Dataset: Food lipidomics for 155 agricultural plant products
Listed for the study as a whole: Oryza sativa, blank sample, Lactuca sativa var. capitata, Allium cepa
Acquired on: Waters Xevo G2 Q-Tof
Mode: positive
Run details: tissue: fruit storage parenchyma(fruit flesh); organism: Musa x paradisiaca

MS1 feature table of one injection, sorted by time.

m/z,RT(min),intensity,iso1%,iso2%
1050.929,9.97,2.8e2,-,-
301.217,9.98,6.8e2,-,-
959.879,9.98,6.3e2,-,-
894.851,9.98,4.9e2,-,-
190.960,9.99,7.6e2,-,-
199.168,9.99,6.3e2,-,-
139.125,9.99,5.8e2,-,-
338.342,9.99,3.3e2,-,-
142.121,9.99,2.9e2,-,-
998.935,9.99,3.9e2,-,-
690.510,9.99,3.6e2,-,-
167.033,9.99,8.7e2,-,-
1008.881,9.99,5.9e2,-,-
155.119,10.00,3.2e2,-,-
263.205,10.00,4.7e2,-,-
959.894,10.01,6.3e2,-,-
156.136,10.01,4.2e2,-,-
958.889,10.02,7.2e2,-,-
1000.914,10.02,3.3e2,-,-
996.887,10.03,9.9e2,-,-
895.843,10.03,5.0e2,-,-
111.092,10.03,4.5e2,-,-
183.152,10.04,4.8e2,-,-
1038.926,10.04,4.6e2,-,-
125.108,10.04,5.1e2,-,-
199.169,10.04,4.1e2,-,-
1037.939,10.04,4.1e2,-,-
149.021,10.05,8.0e2,-,-
155.116,10.05,3.6e2,-,-
129.098,10.05,5.4e2,-,-
217.108,10.05,3.2e2,-,-
170.152,10.06,5.8e2,-,-
1001.908,10.06,4.0e2,-,-
338.344,10.06,3.1e2,-,-
111.089,10.06,5.1e2,-,-
171.143,10.06,4.0e2,-,-
279.160,10.07,4.8e2,-,-
999.927,10.07,4.6e2,-,-
403.232,10.07,3.9e2,-,-
714.488,10.07,3.3e2,-,-
419.312,10.07,3.0e2,-,-
371.318,10.07,3.4e2,-,-
450.360,10.07,3.2e2,-,-
960.900,10.08,7.1e2,-,-
427.373,10.08,6.0e2,-,-
690.520,10.08,5.5e2,-,-
392.290,10.08,5.2e2,-,-
999.887,10.08,4.5e2,-,-
960.883,10.08,8.6e2,-,-
183.144,10.08,6.0e2,-,-
1000.940,10.08,5.4e2,-,-
998.905,10.08,4.4e2,-,-
338.338,10.08,3.1e2,-,-
1000.924,10.09,5.9e2,-,-
1026.964,10.09,2.8e2,-,-
1000.896,10.09,5.9e2,-,-
139.125,10.09,4.4e2,-,-
450.350,10.09,3.9e2,-,-
142.123,10.10,4.1e2,-,-
171.137,10.10,3.2e2,-,-
279.163,10.10,4.1e2,-,-
987.919,10.10,3.1e2,-,-
986.901,10.10,5.1e2,-,-
114.093,10.11,6.1e2,-,-
199.173,10.11,4.4e2,-,-
129.102,10.11,8.1e2,-,-
427.382,10.11,6.5e2,-,-
999.914,10.12,4.9e2,-,-
171.154,10.12,4.5e2,-,-
688.495,10.12,4.0e2,41,-
1026.948,10.12,5.8e2,-,-
139.123,10.12,3.5e2,-,-
251.183,10.12,3.4e2,-,-
392.285,10.13,5.1e2,-,-
716.524,10.13,3.1e2,-,-
427.376,10.14,7.2e2,-,-
219.169,10.14,2.8e2,-,-
758.577,10.14,2.8e2,-,-
188.958,10.15,1.0e3,-,-
195.126,10.15,3.0e2,-,-
392.279,10.16,4.7e2,-,-
1026.965,10.16,3.4e2,-,-
128.108,10.16,5.6e2,-,-
690.508,10.16,3.4e2,-,-
207.161,10.16,8.8e2,-,-
111.092,10.16,4.7e2,-,-
167.030,10.16,4.1e2,-,-
985.901,10.17,1.1e3,-,-
118.085,10.17,3.7e2,-,-
139.120,10.17,3.1e2,-,-
155.116,10.18,4.2e2,-,-
129.099,10.18,3.9e2,-,-
183.151,10.18,5.0e2,-,-
169.135,10.19,1.1e3,-,-
226.194,10.19,4.4e2,-,-
199.166,10.19,4.2e2,-,-
171.131,10.19,3.2e2,-,-
301.215,10.19,7.5e2,-,-
909.870,10.20,3.7e2,-,-
310.231,10.20,2.8e2,-,-
